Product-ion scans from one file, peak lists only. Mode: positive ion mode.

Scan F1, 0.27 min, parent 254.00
#Product m/z	rel. int.
194.0609	63
195.0365	100
212.0660	4
220.0376	3
237.0814	38

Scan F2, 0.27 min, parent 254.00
#Product m/z	rel. int.
194.0239	62
194.9844	100
212.0364	4
219.9863	4
237.0344	35

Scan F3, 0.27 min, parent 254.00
#Product m/z	rel. int.
194.0127	58
194.9968	100
212.0356	4
220.0132	4
237.0324	38

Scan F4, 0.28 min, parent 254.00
#Product m/z	rel. int.
194.0404	60
194.9870	100
212.0203	3
219.9771	4
237.0487	35

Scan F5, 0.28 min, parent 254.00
#Product m/z	rel. int.
194.0597	59
195.0231	100
212.0703	3
220.0563	4
237.0653	39

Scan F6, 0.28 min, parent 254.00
#Product m/z	rel. int.
194.0694	59
195.0079	100
212.0523	3
237.0670	34

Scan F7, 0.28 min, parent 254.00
#Product m/z	rel. int.
194.0586	61
195.0145	100
212.0410	3
220.0198	3
237.0357	37

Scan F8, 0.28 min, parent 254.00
#Product m/z	rel. int.
194.0550	60
195.0141	100
212.0408	4
220.0213	4
237.0675	37

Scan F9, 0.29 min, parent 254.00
#Product m/z	rel. int.
194.0438	62
194.9974	100
212.0251	4
220.0407	4
237.0469	36

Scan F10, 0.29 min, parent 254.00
#Product m/z	rel. int.
194.0572	60
195.0045	100
212.0265	4
220.0120	4
237.0723	36

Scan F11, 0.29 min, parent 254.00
#Product m/z	rel. int.
194.0653	59
195.0218	100
212.0587	4
220.0397	3
237.0873	34

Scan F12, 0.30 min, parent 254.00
#Product m/z	rel. int.
194.0455	61
194.9985	100
212.0172	4
220.0215	4
237.0481	35

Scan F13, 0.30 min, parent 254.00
#Product m/z	rel. int.
194.0186	60
195.0003	100
212.0233	5
219.9943	4
237.0357	34

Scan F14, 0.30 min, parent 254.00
#Product m/z	rel. int.
194.0776	61
195.0208	100
212.1117	4
220.0653	4
237.0829	37

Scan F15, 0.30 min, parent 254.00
#Product m/z	rel. int.
194.0501	59
195.0067	100
212.0721	3
237.0354	36

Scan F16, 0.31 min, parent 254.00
#Product m/z	rel. int.
194.0695	32
195.2350	100
237.0583	19

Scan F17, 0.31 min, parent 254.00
#Product m/z	rel. int.
194.0301	58
194.9840	100
212.0993	4
219.9932	4
237.0487	35

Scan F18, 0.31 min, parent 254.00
#Product m/z	rel. int.
194.0352	60
194.9940	100
212.0540	4
220.0283	4
237.0300	36

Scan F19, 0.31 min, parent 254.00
#Product m/z	rel. int.
193.9981	60
194.9744	100
212.0067	4
219.9680	3
237.0213	35

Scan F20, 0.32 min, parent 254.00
#Product m/z	rel. int.
194.0896	33
195.2168	100
237.1007	20

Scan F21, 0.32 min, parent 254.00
#Product m/z	rel. int.
194.0467	34
195.2039	100
237.0178	20

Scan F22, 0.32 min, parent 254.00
#Product m/z	rel. int.
194.0893	59
195.0497	100
212.0854	4
220.0744	4
237.1176	37

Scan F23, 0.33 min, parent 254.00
#Product m/z	rel. int.
194.0230	59
194.9675	100
212.0788	3
219.9885	3
237.0258	35

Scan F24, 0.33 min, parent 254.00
#Product m/z	rel. int.
194.0594	61
194.9828	100
212.0612	4
220.0365	3
237.0437	35

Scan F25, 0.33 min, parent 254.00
#Product m/z	rel. int.
194.0305	58
195.0056	100
212.0348	4
237.0409	35

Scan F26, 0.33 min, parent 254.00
#Product m/z	rel. int.
194.0539	61
195.0227	100
212.0808	3
220.0702	4
237.0622	36

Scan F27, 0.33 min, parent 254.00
#Product m/z	rel. int.
194.0370	62
194.9893	100
212.0171	3
220.0248	4
237.0420	38

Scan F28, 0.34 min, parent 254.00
#Product m/z	rel. int.
194.0386	58
194.9751	100
212.1058	4
219.9854	3
237.0528	36

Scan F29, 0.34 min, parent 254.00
#Product m/z	rel. int.
194.0358	65
195.0018	100
212.1072	4
220.0487	5
237.0785	39

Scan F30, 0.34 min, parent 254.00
#Product m/z	rel. int.
194.0323	58
195.0095	100
212.0371	4
220.0208	4
237.0627	37

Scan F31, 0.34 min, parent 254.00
#Product m/z	rel. int.
194.0330	60
194.9814	100
212.0398	4
219.9999	3
237.0444	36

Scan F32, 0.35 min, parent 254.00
#Product m/z	rel. int.
193.9950	62
194.9712	100
212.0000	4
219.9918	4
237.0440	37

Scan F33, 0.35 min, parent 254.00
#Product m/z	rel. int.
194.0412	60
194.9910	100
212.0663	4
220.0204	3
237.0455	38

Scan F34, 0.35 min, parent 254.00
#Product m/z	rel. int.
194.0621	59
195.0035	100
212.0332	5
220.0168	4
237.0342	36

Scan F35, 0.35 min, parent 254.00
#Product m/z	rel. int.
194.0338	61
194.9881	100
212.0508	3
220.0206	3
237.0639	34

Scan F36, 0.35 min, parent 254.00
#Product m/z	rel. int.
194.0162	58
194.9815	100
212.0285	4
220.0188	4
237.0274	38

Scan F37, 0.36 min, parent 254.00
#Product m/z	rel. int.
194.0335	59
194.9833	100
212.0268	3
219.9790	3
237.0425	35

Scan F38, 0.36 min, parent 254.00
#Product m/z	rel. int.
194.0484	60
195.0203	100
212.0156	3
220.0166	3
237.0613	36

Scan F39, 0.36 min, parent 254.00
#Product m/z	rel. int.
194.0315	59
194.9901	100
212.0528	4
219.9953	3
237.0305	38

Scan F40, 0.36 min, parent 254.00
#Product m/z	rel. int.
194.0507	59
194.9835	100
212.0200	4
219.9977	3
237.0272	36

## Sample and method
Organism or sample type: Xenorhabdus nematophila
Acquired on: LTQ Velos
Method: LTQ Velos LC-MS/MS
Project: desferrioxamine Xenorhabdus
Repository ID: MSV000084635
